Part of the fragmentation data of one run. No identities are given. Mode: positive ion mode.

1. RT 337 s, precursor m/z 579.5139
- 151.042: 7
- 181.056: 8
- 192.039: 9
- 196.175: 8
- 223.092: 7
- 236.142: 7
- 243.019: 9
- 279.154: 7
- 279.193: 67
- 280.149: 7
- 280.196: 15
- 293.208: 11
- 297.117: 9
- 297.177: 8
- 301.172: 25
- 303.181: 7
- 306.232: 12
- 307.183: 16
- 321.131: 10
- 323.121: 8
- 324.141: 7
- 325.197: 33
- 325.233: 100
- 326.209: 19
- 326.236: 14
- 327.192: 8
- 331.175: 7
- 334.107: 8
- 337.268: 7
- 354.248: 7
- 363.195: 7
- 378.065: 11
- 389.709: 7
- 425.307: 8
- 442.335: 8
- 454.856: 8

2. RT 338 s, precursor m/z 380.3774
- 119.971: 10
- 195.129: 12
- 206.115: 53
- 207.119: 19
- 239.105: 11
- 246.102: 11
- 263.130: 15
- 265.055: 13
- 278.175: 10
- 279.191: 100
- 280.195: 33
- 281.145: 13
- 285.170: 14
- 295.159: 47
- 296.159: 13
- 299.209: 11
- 301.175: 42
- 302.184: 10
- 313.168: 50
- 330.238: 28
- 331.189: 11
- 331.242: 29
- 334.092: 10
- 340.080: 11
- 341.172: 13
- 341.212: 11
- 345.205: 14
- 346.183: 14
- 347.217: 48
- 352.253: 10
- 359.174: 11
- 362.264: 59
- 363.275: 23
- 364.268: 14
- 365.178: 11
- 378.703: 12

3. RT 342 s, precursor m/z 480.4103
- 137.059: 35
- 160.052: 27
- 165.046: 29
- 171.079: 27
- 178.085: 27
- 185.018: 31
- 194.038: 29
- 200.071: 33
- 208.052: 29
- 210.077: 30
- 219.092: 33
- 230.961: 27
- 254.212: 27
- 255.133: 29
- 263.076: 32
- 294.082: 27
- 295.226: 35
- 301.080: 27
- 304.064: 29
- 309.178: 40
- 321.046: 29
- 326.721: 30
- 347.669: 28
- 364.682: 34
- 386.193: 32
- 411.264: 33
- 414.280: 27
- 418.156: 29
- 436.239: 100
- 437.244: 48
- 440.182: 30
- 466.497: 29
- 471.266: 27
- 477.241: 28
- 477.302: 34
- 478.229: 100

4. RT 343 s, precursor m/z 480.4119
- 141.090: 39
- 176.039: 40
- 206.110: 39
- 225.141: 38
- 232.133: 49
- 259.090: 42
- 262.180: 39
- 267.162: 42
- 270.100: 45
- 278.264: 46
- 293.833: 45
- 295.054: 48
- 308.882: 45
- 326.086: 42
- 335.246: 50
- 336.081: 40
- 352.734: 44
- 356.195: 47
- 370.221: 49
- 373.186: 43
- 380.273: 41
- 389.854: 44
- 396.204: 46
- 396.268: 45
- 414.259: 55
- 416.710: 46
- 423.074: 45
- 436.245: 95
- 437.095: 40
- 446.211: 43
- 448.267: 41
- 460.220: 56
- 461.209: 39
- 462.094: 40
- 477.246: 51
- 478.238: 100

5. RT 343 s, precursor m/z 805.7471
- 122.098: 5
- 171.062: 7
- 171.119: 5
- 193.155: 5
- 199.096: 7
- 240.097: 6
- 249.184: 4
- 254.109: 4
- 275.179: 5
- 281.140: 7
- 301.171: 5
- 302.176: 6
- 317.126: 4
- 364.226: 6
- 366.239: 5
- 382.233: 7
- 382.375: 5
- 396.250: 15
- 411.291: 4
- 412.233: 5
- 414.261: 100
- 415.262: 23
- 416.267: 5
- 418.220: 8
- 419.243: 4
- 420.222: 4
- 430.217: 4
- 434.221: 5
- 470.287: 4
- 481.149: 5
- 483.080: 5
- 505.287: 4
- 517.242: 4
- 549.223: 4
- 745.333: 4

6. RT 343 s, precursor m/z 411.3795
- 105.074: 9
- 109.101: 8
- 122.095: 15
- 123.041: 8
- 170.055: 12
- 179.140: 13
- 198.089: 9
- 199.095: 70
- 200.106: 11
- 221.116: 10
- 225.090: 14
- 231.085: 30
- 235.126: 14
- 236.140: 8
- 240.102: 21
- 265.144: 11
- 270.142: 10
- 281.135: 54
- 282.147: 8
- 297.305: 10
- 309.172: 12
- 342.240: 28
- 343.249: 15
- 361.208: 10
- 363.175: 11
- 363.654: 8
- 364.221: 33
- 364.751: 8
- 366.239: 20
- 371.286: 13
- 376.171: 8
- 382.235: 12
- 393.261: 9
- 396.250: 100
- 397.252: 29
- 409.216: 18

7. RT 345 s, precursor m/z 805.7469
- 123.119: 9
- 141.071: 11
- 142.066: 10
- 179.144: 10
- 191.075: 9
- 199.095: 31
- 228.097: 8
- 229.166: 10
- 231.079: 9
- 240.100: 15
- 254.133: 8
- 262.921: 10
- 270.103: 9
- 302.280: 9
- 314.185: 9
- 322.188: 8
- 335.148: 9
- 383.235: 8
- 387.203: 10
- 396.249: 17
- 398.268: 11
- 401.187: 8
- 411.271: 10
- 412.270: 9
- 414.261: 100
- 415.263: 27
- 416.271: 15
- 443.202: 9
- 473.238: 10
- 478.255: 11
- 533.012: 9
- 606.891: 8
- 608.010: 9
- 635.208: 11
- 656.822: 9
- 765.122: 10

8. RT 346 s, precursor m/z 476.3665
- 129.073: 41
- 149.092: 34
- 150.105: 35
- 151.074: 33
- 186.048: 51
- 187.054: 39
- 209.904: 36
- 214.035: 36
- 225.159: 38
- 263.064: 34
- 265.097: 35
- 275.159: 30
- 278.068: 42
- 280.056: 39
- 288.107: 30
- 297.122: 33
- 302.066: 33
- 302.200: 30
- 310.212: 30
- 332.164: 41
- 334.361: 36
- 341.185: 30
- 360.118: 36
- 363.267: 30
- 368.141: 47
- 370.895: 36
- 372.237: 33
- 373.117: 30
- 408.215: 30
- 410.216: 35
- 440.245: 36
- 444.193: 30
- 459.331: 35
- 460.219: 80
- 473.303: 41
- 474.236: 100

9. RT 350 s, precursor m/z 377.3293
- 87.862: 5
- 108.042: 5
- 121.064: 15
- 133.022: 5
- 138.094: 5
- 149.131: 6
- 159.114: 5
- 169.079: 6
- 171.067: 6
- 179.139: 5
- 203.920: 7
- 218.165: 5
- 221.114: 100
- 222.116: 7
- 241.162: 6
- 247.134: 5
- 258.161: 5
- 259.164: 8
- 275.192: 6
- 279.198: 5
- 289.098: 6
- 290.184: 33
- 291.185: 5
- 295.159: 5
- 297.161: 5
- 302.189: 5
- 303.157: 7
- 308.264: 8
- 309.210: 5
- 329.208: 8
- 330.212: 6
- 344.260: 9
- 362.263: 11
- 370.155: 5
- 375.211: 9
- 375.256: 22

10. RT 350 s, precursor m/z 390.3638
- 88.910: 45
- 122.094: 37
- 135.079: 35
- 135.117: 35
- 149.061: 37
- 153.071: 45
- 174.051: 38
- 179.067: 36
- 191.076: 48
- 193.086: 36
- 216.139: 100
- 235.098: 38
- 260.198: 50
- 262.121: 41
- 263.144: 59
- 274.176: 37
- 275.143: 38
- 278.146: 39
- 279.097: 38
- 279.192: 84
- 293.209: 80
- 307.155: 98
- 307.186: 54
- 311.194: 41
- 315.197: 47
- 331.160: 38
- 339.068: 39
- 343.258: 42
- 347.182: 73
- 353.208: 42
- 353.283: 37
- 370.175: 40
- 372.156: 47
- 373.190: 38
- 373.235: 37
- 380.719: 40

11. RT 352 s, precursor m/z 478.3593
- 98.961: 14
- 114.131: 14
- 133.066: 15
- 137.054: 11
- 185.110: 13
- 187.157: 12
- 197.994: 12
- 202.017: 23
- 207.180: 14
- 209.098: 13
- 219.101: 11
- 220.168: 13
- 223.015: 34
- 224.091: 12
- 224.210: 14
- 226.020: 11
- 232.140: 12
- 278.209: 100
- 279.219: 16
- 280.210: 12
- 283.027: 12
- 284.136: 15
- 286.068: 11
- 293.039: 12
- 335.191: 12
- 346.209: 11
- 347.187: 15
- 399.212: 11
- 401.234: 11
- 402.274: 22
- 424.237: 19
- 433.247: 14
- 444.183: 11
- 448.264: 11
- 461.901: 11
- 476.224: 36

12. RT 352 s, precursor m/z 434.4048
- 113.018: 13
- 130.056: 10
- 133.064: 24
- 133.096: 12
- 149.058: 10
- 149.099: 11
- 152.909: 12
- 164.066: 21
- 164.110: 11
- 166.090: 13
- 178.083: 9
- 179.067: 10
- 179.101: 10
- 182.150: 9
- 187.152: 9
- 195.170: 10
- 203.077: 12
- 205.078: 11
- 214.125: 10
- 216.183: 12
- 228.133: 10
- 261.771: 10
- 269.041: 14
- 274.158: 10
- 288.922: 10
- 300.194: 11
- 342.246: 15
- 352.221: 13
- 357.239: 11
- 374.251: 9
- 384.248: 10
- 387.214: 11
- 396.030: 9
- 402.265: 100
- 403.273: 15
- 432.270: 13

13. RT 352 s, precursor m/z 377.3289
- 111.044: 8
- 123.116: 9
- 141.048: 9
- 147.119: 8
- 173.131: 10
- 177.128: 8
- 178.054: 9
- 195.176: 11
- 202.102: 10
- 205.086: 9
- 211.134: 8
- 220.000: 8
- 221.115: 100
- 222.116: 10
- 223.117: 8
- 238.984: 8
- 239.099: 9
- 242.090: 8
- 243.091: 8
- 252.063: 10
- 259.164: 41
- 260.169: 10
- 265.108: 9
- 279.191: 15
- 290.187: 76
- 291.190: 21
- 293.220: 8
- 296.133: 10
- 299.116: 9
- 302.179: 8
- 307.193: 9
- 317.218: 8
- 344.257: 33
- 350.696: 11
- 362.255: 9
- 375.207: 10

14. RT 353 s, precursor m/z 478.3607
- 148.074: 5
- 164.070: 7
- 165.076: 5
- 181.132: 4
- 189.177: 5
- 193.108: 6
- 223.011: 31
- 225.013: 12
- 226.096: 5
- 227.191: 5
- 228.126: 5
- 230.088: 5
- 241.020: 6
- 248.131: 6
- 250.118: 5
- 260.196: 5
- 278.208: 100
- 279.211: 24
- 321.199: 5
- 343.667: 5
- 348.720: 5
- 380.758: 5
- 402.262: 6
- 402.331: 5
- 403.030: 5
- 409.189: 8
- 414.254: 6
- 422.734: 5
- 425.270: 5
- 430.266: 5
- 442.277: 10
- 444.200: 6
- 465.767: 5
- 475.283: 6
- 476.219: 11
- 478.355: 5

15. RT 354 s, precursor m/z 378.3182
- 121.063: 6
- 131.083: 7
- 139.035: 7
- 143.144: 6
- 162.934: 7
- 179.960: 6
- 198.066: 7
- 205.120: 6
- 220.121: 9
- 221.113: 100
- 222.116: 23
- 225.113: 7
- 247.178: 6
- 253.138: 9
- 256.104: 6
- 259.166: 44
- 260.166: 9
- 262.133: 9
- 265.101: 9
- 266.079: 13
- 267.184: 6
- 279.192: 17
- 281.142: 8
- 282.147: 7
- 290.184: 38
- 291.188: 9
- 301.174: 10
- 313.180: 6
- 315.908: 7
- 330.216: 7
- 344.259: 16
- 345.261: 8
- 359.223: 9
- 360.222: 6
- 372.183: 6
- 376.225: 11

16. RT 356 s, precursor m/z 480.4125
- 105.033: 16
- 111.135: 16
- 142.073: 16
- 145.067: 17
- 193.088: 16
- 194.102: 15
- 196.092: 35
- 205.160: 18
- 210.184: 16
- 211.105: 15
- 213.131: 17
- 221.127: 19
- 222.165: 19
- 224.198: 41
- 225.008: 18
- 237.113: 18
- 241.103: 16
- 271.137: 21
- 278.210: 57
- 336.201: 18
- 342.219: 18
- 380.238: 15
- 384.257: 15
- 384.935: 21
- 396.280: 18
- 400.088: 22
- 400.251: 23
- 402.258: 32
- 415.265: 16
- 422.833: 19
- 428.786: 17
- 436.246: 18
- 446.295: 17
- 448.267: 23
- 450.317: 35
- 478.238: 100

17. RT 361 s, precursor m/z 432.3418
- 132.113: 59
- 143.145: 63
- 146.093: 60
- 147.080: 63
- 162.100: 65
- 168.103: 100
- 180.069: 65
- 180.096: 65
- 194.077: 78
- 217.995: 59
- 228.122: 78
- 256.079: 60
- 257.079: 71
- 265.165: 62
- 266.099: 67
- 267.048: 76
- 281.139: 75
- 291.237: 70
- 293.203: 60
- 319.245: 81
- 323.955: 71
- 342.027: 81
- 354.020: 70
- 361.224: 60
- 369.104: 79
- 381.193: 62
- 394.330: 67
- 404.266: 63
- 411.192: 75
- 414.657: 86
- 414.856: 67
- 424.762: 71
- 429.314: 83
- 429.388: 86
- 430.176: 65
- 430.249: 60

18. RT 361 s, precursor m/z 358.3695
- 81.945: 20
- 95.086: 21
- 105.072: 22
- 110.105: 22
- 120.083: 20
- 137.064: 20
- 150.063: 27
- 153.084: 20
- 164.151: 20
- 175.881: 22
- 179.146: 60
- 182.154: 52
- 183.154: 27
- 197.132: 20
- 218.131: 22
- 220.931: 20
- 222.161: 22
- 223.163: 42
- 246.147: 24
- 255.286: 25
- 263.264: 22
- 279.190: 100
- 281.193: 21
- 282.903: 20
- 283.275: 24
- 293.212: 21
- 308.047: 24
- 309.333: 21
- 320.138: 22
- 326.068: 22
- 326.245: 31
- 327.195: 24
- 332.803: 21
- 343.249: 25
- 356.239: 65
- 356.345: 21

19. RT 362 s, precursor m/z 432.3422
- 111.116: 100
- 127.125: 56
- 132.084: 64
- 150.051: 54
- 156.020: 49
- 158.066: 62
- 164.919: 53
- 167.072: 55
- 176.069: 86
- 180.104: 53
- 185.054: 65
- 194.080: 59
- 210.799: 59
- 218.877: 52
- 278.099: 52
- 287.018: 52
- 287.116: 49
- 298.852: 52
- 308.155: 48
- 326.959: 49
- 327.326: 62
- 340.935: 71
- 347.154: 56
- 354.660: 51
- 361.154: 49
- 365.687: 48
- 369.700: 60
- 383.909: 53
- 394.144: 56
- 400.250: 78
- 401.252: 53
- 402.273: 60
- 415.310: 55
- 418.214: 51
- 418.328: 57
- 430.231: 87

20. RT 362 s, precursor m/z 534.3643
- 111.114: 61
- 129.061: 77
- 147.039: 64
- 150.092: 77
- 169.069: 64
- 183.113: 69
- 185.051: 67
- 210.115: 62
- 216.985: 70
- 232.931: 67
- 238.030: 66
- 239.102: 70
- 255.922: 80
- 260.074: 62
- 265.052: 61
- 277.175: 75
- 285.106: 81
- 292.804: 61
- 295.042: 61
- 308.134: 78
- 309.179: 94
- 335.192: 66
- 340.241: 66
- 344.080: 83
- 348.137: 64
- 364.096: 66
- 365.093: 75
- 434.292: 69
- 440.233: 64
- 445.270: 73
- 486.225: 73
- 505.131: 86
- 520.241: 67
- 520.288: 100
- 532.278: 75
- 532.319: 97

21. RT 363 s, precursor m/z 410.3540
- 153.051: 5
- 154.040: 6
- 155.025: 29
- 157.022: 12
- 172.052: 12
- 173.057: 4
- 174.049: 5
- 209.117: 6
- 235.119: 5
- 270.113: 4
- 305.189: 4
- 321.178: 4
- 371.163: 5
- 377.782: 4
- 378.219: 100
- 379.222: 44
- 380.214: 41
- 381.225: 5
- 396.247: 6

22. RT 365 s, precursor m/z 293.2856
- 123.114: 43
- 139.128: 39
- 145.101: 39
- 151.113: 43
- 152.002: 47
- 158.127: 53
- 160.130: 66
- 171.095: 41
- 175.153: 41
- 179.140: 40
- 179.965: 43
- 186.029: 59
- 189.169: 49
- 191.097: 46
- 217.202: 40
- 220.032: 47
- 230.961: 44
- 234.165: 42
- 255.054: 53
- 262.003: 39
- 262.086: 62
- 262.119: 41
- 273.133: 41
- 273.214: 78
- 276.183: 39
- 276.302: 42
- 277.090: 41
- 277.214: 41
- 282.141: 39
- 291.225: 100

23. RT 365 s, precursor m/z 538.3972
- 178.078: 31
- 179.139: 32
- 192.100: 30
- 193.155: 30
- 203.048: 30
- 212.170: 28
- 244.091: 49
- 256.088: 28
- 266.093: 31
- 266.183: 31
- 267.920: 30
- 281.146: 33
- 307.184: 28
- 319.924: 28
- 323.087: 33
- 364.098: 75
- 364.170: 28
- 366.086: 38
- 400.286: 31
- 406.902: 29
- 420.100: 28
- 424.905: 31
- 444.158: 28
- 446.290: 29
- 453.211: 28
- 488.214: 51
- 490.840: 30
- 491.204: 33
- 494.999: 28
- 506.231: 28
- 507.306: 44
- 508.531: 31
- 521.255: 31
- 523.245: 30
- 536.217: 100
- 536.305: 47

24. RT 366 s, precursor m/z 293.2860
- 52.986: 25
- 107.086: 26
- 109.100: 31
- 111.080: 28
- 118.949: 26
- 119.079: 26
- 120.088: 25
- 126.099: 26
- 127.019: 26
- 143.083: 27
- 158.961: 57
- 160.131: 100
- 175.100: 29
- 193.080: 28
- 203.136: 26
- 206.130: 32
- 214.017: 25
- 217.208: 35
- 232.928: 25
- 233.916: 26
- 237.113: 26
- 243.097: 26
- 245.061: 26
- 246.115: 28
- 250.943: 51
- 256.148: 25
- 258.162: 26
- 259.125: 30
- 262.157: 41
- 265.110: 28
- 269.103: 33
- 273.179: 50
- 273.216: 26
- 277.212: 66
- 291.191: 66
- 291.281: 29

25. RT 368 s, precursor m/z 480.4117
- 123.116: 29
- 139.077: 36
- 162.942: 38
- 163.074: 27
- 192.067: 29
- 195.134: 32
- 209.072: 29
- 210.129: 31
- 213.029: 38
- 219.048: 27
- 223.009: 37
- 226.112: 29
- 243.976: 33
- 278.210: 100
- 279.212: 66
- 284.089: 27
- 300.191: 30
- 304.151: 34
- 305.186: 27
- 325.170: 32
- 350.174: 26
- 357.860: 30
- 381.111: 28
- 399.240: 27
- 401.227: 32
- 404.801: 27
- 418.181: 36
- 424.102: 34
- 429.210: 28
- 435.200: 26
- 437.253: 29
- 445.181: 29
- 478.042: 28
- 478.125: 26
- 478.230: 38
- 478.278: 54

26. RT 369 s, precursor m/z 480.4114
- 113.056: 22
- 149.107: 28
- 160.072: 28
- 160.110: 25
- 183.018: 20
- 193.086: 32
- 197.074: 21
- 220.984: 23
- 221.111: 21
- 223.012: 64
- 225.005: 27
- 226.107: 24
- 246.085: 25
- 278.210: 100
- 279.216: 34
- 295.199: 21
- 346.195: 21
- 357.748: 20
- 364.299: 21
- 393.670: 22
- 405.218: 21
- 407.272: 20
- 409.830: 25
- 418.287: 20
- 419.281: 21
- 421.235: 20
- 427.691: 21
- 441.290: 22
- 443.278: 21
- 450.323: 20
- 464.223: 20
- 475.674: 20
- 477.212: 24
- 478.160: 33
- 478.190: 48
- 478.233: 100

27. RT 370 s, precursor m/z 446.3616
- 128.958: 84
- 152.125: 66
- 178.096: 91
- 195.187: 79
- 211.971: 73
- 212.049: 79
- 225.004: 64
- 260.125: 68
- 279.207: 64
- 299.195: 64
- 321.167: 73
- 331.182: 100
- 347.084: 70
- 350.234: 64
- 377.226: 82
- 377.256: 71
- 381.123: 77
- 381.238: 70
- 389.175: 93
- 400.203: 96
- 401.159: 87
- 401.239: 66
- 402.236: 79
- 405.222: 73
- 413.220: 73
- 413.277: 64
- 422.179: 87
- 425.201: 68
- 443.265: 73
- 444.280: 63
- 444.342: 48

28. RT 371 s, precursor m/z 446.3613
- 140.038: 71
- 143.083: 51
- 161.096: 56
- 179.136: 53
- 193.083: 52
- 210.069: 69
- 211.117: 67
- 227.278: 57
- 231.101: 52
- 261.125: 57
- 287.086: 60
- 289.007: 53
- 290.182: 51
- 292.138: 53
- 293.121: 55
- 294.854: 60
- 313.149: 59
- 318.708: 60
- 323.082: 67
- 347.080: 57
- 347.162: 61
- 350.208: 63
- 377.231: 96
- 382.352: 53
- 383.158: 63
- 384.081: 59
- 386.014: 57
- 389.179: 52
- 397.228: 69
- 402.216: 56
- 404.202: 60
- 410.160: 52
- 410.262: 84
- 435.770: 60
- 444.221: 75
- 444.263: 100

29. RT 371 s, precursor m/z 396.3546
- 116.110: 53
- 121.065: 69
- 131.081: 46
- 133.082: 65
- 158.969: 53
- 175.148: 51
- 209.118: 49
- 215.143: 58
- 227.098: 62
- 235.214: 63
- 254.153: 45
- 273.084: 62
- 291.200: 73
- 295.196: 56
- 305.734: 100
- 309.169: 49
- 311.159: 56
- 317.206: 35
- 320.263: 64
- 321.235: 51
- 324.195: 46
- 378.285: 50
- 379.293: 46
- 393.220: 45

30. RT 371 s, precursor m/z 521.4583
- 109.024: 28
- 111.070: 27
- 130.085: 27
- 162.062: 40
- 165.126: 32
- 166.084: 31
- 187.005: 28
- 192.111: 27
- 194.160: 38
- 196.167: 27
- 237.144: 100
- 238.153: 60
- 265.172: 29
- 276.008: 27
- 279.125: 27
- 280.189: 32
- 299.158: 29
- 332.213: 84
- 333.086: 29
- 333.221: 30
- 342.160: 33
- 349.174: 27
- 350.074: 29
- 370.233: 33
- 375.223: 29
- 378.359: 28
- 403.174: 32
- 415.274: 27
- 442.303: 28
- 444.108: 27
- 474.192: 27
- 493.205: 27
- 495.992: 34
- 506.214: 47
- 518.318: 60
- 519.315: 51

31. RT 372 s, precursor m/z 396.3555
- 130.074: 63
- 149.058: 49
- 160.074: 55
- 161.131: 68
- 164.993: 58
- 167.103: 54
- 181.097: 46
- 195.980: 50
- 200.077: 68
- 209.118: 54
- 217.147: 51
- 227.074: 50
- 230.013: 55
- 239.143: 74
- 266.125: 58
- 267.149: 47
- 270.162: 55
- 274.141: 63
- 295.295: 72
- 311.215: 50
- 313.124: 61
- 315.226: 50
- 319.184: 53
- 325.037: 78
- 343.125: 73
- 345.122: 54
- 346.191: 49
- 350.249: 91
- 356.112: 68
- 362.229: 53
- 368.179: 58
- 371.186: 61
- 372.679: 47
- 380.669: 72
- 381.193: 58
- 394.218: 100

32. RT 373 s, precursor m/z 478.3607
- 147.078: 6
- 151.111: 6
- 160.072: 7
- 176.066: 7
- 204.065: 5
- 206.071: 5
- 210.112: 5
- 219.018: 5
- 223.012: 28
- 223.071: 5
- 224.013: 5
- 225.009: 13
- 226.020: 5
- 233.107: 6
- 239.127: 5
- 265.175: 5
- 267.090: 5
- 272.204: 7
- 278.209: 100
- 279.209: 19
- 284.029: 7
- 290.189: 5
- 295.155: 5
- 310.033: 5
- 343.191: 6
- 381.275: 5
- 397.755: 5
- 402.663: 6
- 404.334: 7
- 418.265: 5
- 420.214: 6
- 428.296: 5
- 447.288: 6
- 475.249: 6
- 475.323: 5
- 476.253: 73

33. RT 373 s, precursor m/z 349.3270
- 96.045: 57
- 135.119: 59
- 149.094: 49
- 154.055: 74
- 158.014: 72
- 213.166: 50
- 221.055: 57
- 237.049: 51
- 239.096: 58
- 274.200: 55
- 278.221: 47
- 287.052: 70
- 287.919: 53
- 300.205: 49
- 307.203: 66
- 311.201: 55
- 312.230: 49
- 331.729: 49
- 343.177: 55
- 347.160: 61
- 347.216: 100

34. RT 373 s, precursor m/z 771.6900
- 119.083: 15
- 156.993: 14
- 199.079: 16
- 209.089: 15
- 305.141: 14
- 305.165: 12
- 309.165: 12
- 321.082: 14
- 331.189: 12
- 344.161: 13
- 349.222: 14
- 372.241: 17
- 376.156: 13
- 381.216: 13
- 383.235: 14
- 393.236: 13
- 396.253: 100
- 397.257: 35
- 397.307: 14
- 398.257: 20
- 404.154: 12
- 404.247: 16
- 434.242: 14
- 435.242: 14
- 437.154: 14
- 439.292: 14
- 447.132: 12
- 457.312: 13
- 472.079: 13
- 557.205: 12
- 636.719: 12
- 689.017: 14
- 700.708: 13
- 757.136: 12
- 767.530: 14
- 769.572: 14

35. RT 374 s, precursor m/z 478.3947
- 223.011: 8
- 278.208: 47
- 279.213: 9
- 475.261: 4
- 476.253: 100

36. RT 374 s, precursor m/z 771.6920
- 207.120: 49
- 210.161: 52
- 215.105: 43
- 245.152: 57
- 263.131: 46
- 325.069: 40
- 325.162: 40
- 331.181: 61
- 348.958: 43
- 358.131: 46
- 362.921: 47
- 366.230: 43
- 368.175: 61
- 370.247: 51
- 373.670: 59
- 396.253: 100
- 397.241: 34
- 398.251: 43
- 404.235: 39
- 404.869: 40
- 414.227: 45
- 416.250: 49
- 426.259: 41
- 427.259: 48
- 429.169: 43
- 431.154: 46
- 435.226: 45
- 443.273: 52
- 473.238: 45
- 478.224: 57
- 560.322: 41
- 671.806: 48
- 675.912: 57
- 753.154: 46

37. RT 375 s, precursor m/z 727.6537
- 185.013: 57
- 188.133: 64
- 203.093: 78
- 229.084: 68
- 257.155: 61
- 269.152: 77
- 288.922: 55
- 292.106: 59
- 316.017: 62
- 317.203: 55
- 322.095: 67
- 346.098: 67
- 348.148: 59
- 349.244: 58
- 351.143: 57
- 362.263: 68
- 362.308: 68
- 365.232: 57
- 377.229: 58
- 387.191: 57
- 390.266: 67
- 396.246: 100
- 433.255: 67
- 445.215: 61
- 476.551: 65
- 571.331: 59
- 583.985: 68
- 585.135: 59
- 622.136: 75
- 629.368: 57
- 653.017: 65
- 663.344: 59
- 665.308: 80
- 686.418: 67
- 709.329: 62
- 716.214: 57

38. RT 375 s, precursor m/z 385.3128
- 57.909: 10
- 91.055: 8
- 130.019: 7
- 147.012: 7
- 199.090: 7
- 201.082: 12
- 219.074: 7
- 221.128: 7
- 235.130: 22
- 236.135: 13
- 245.227: 8
- 255.096: 8
- 265.252: 8
- 283.171: 8
- 289.213: 7
- 291.230: 7
- 304.203: 7
- 307.185: 10
- 308.189: 9
- 308.249: 8
- 317.239: 7
- 319.187: 7
- 328.050: 7
- 331.254: 6
- 332.222: 6
- 343.128: 7
- 345.243: 9
- 347.035: 6
- 347.109: 6
- 349.233: 100
- 350.238: 30
- 355.177: 7
- 365.340: 9
- 375.719: 7
- 382.332: 6
- 383.171: 7

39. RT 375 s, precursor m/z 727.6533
- 155.067: 88
- 157.015: 68
- 165.062: 67
- 226.947: 70
- 226.969: 65
- 229.006: 86
- 231.064: 65
- 269.077: 61
- 271.141: 74
- 294.147: 70
- 303.131: 95
- 308.217: 91
- 360.220: 67
- 362.253: 63
- 366.234: 74
- 385.206: 65
- 386.224: 89
- 387.198: 65
- 389.257: 79
- 396.252: 65
- 399.204: 82
- 408.835: 100
- 483.530: 65
- 486.255: 63
- 523.181: 68
- 552.274: 89
- 588.306: 61
- 589.774: 86
- 632.807: 82
- 636.301: 70
- 724.498: 68
- 725.405: 72

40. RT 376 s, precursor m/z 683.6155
- 133.098: 61
- 218.074: 70
- 220.945: 75
- 237.110: 58
- 248.136: 79
- 262.128: 97
- 263.102: 67
- 267.093: 69
- 276.048: 67
- 277.150: 60
- 280.129: 55
- 289.091: 57
- 315.173: 52
- 332.254: 52
- 346.201: 60
- 362.929: 63
- 365.234: 87
- 391.076: 52
- 404.253: 76
- 415.301: 54
- 419.252: 67
- 437.032: 61
- 456.856: 55
- 480.257: 45
- 486.861: 54
- 489.296: 55
- 519.170: 58
- 537.362: 52
- 540.031: 63
- 554.886: 52
- 557.279: 69
- 575.333: 52
- 679.492: 63
- 681.417: 100

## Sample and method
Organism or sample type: Cyanobacteria
Mass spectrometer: maXis
Preparation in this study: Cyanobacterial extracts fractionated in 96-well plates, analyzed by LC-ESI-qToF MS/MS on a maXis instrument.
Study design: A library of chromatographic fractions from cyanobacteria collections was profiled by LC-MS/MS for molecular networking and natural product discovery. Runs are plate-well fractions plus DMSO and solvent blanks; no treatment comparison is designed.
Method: LC-ESI-qToF MS/MS, maXis
Project: Cyanobacteria
Accession: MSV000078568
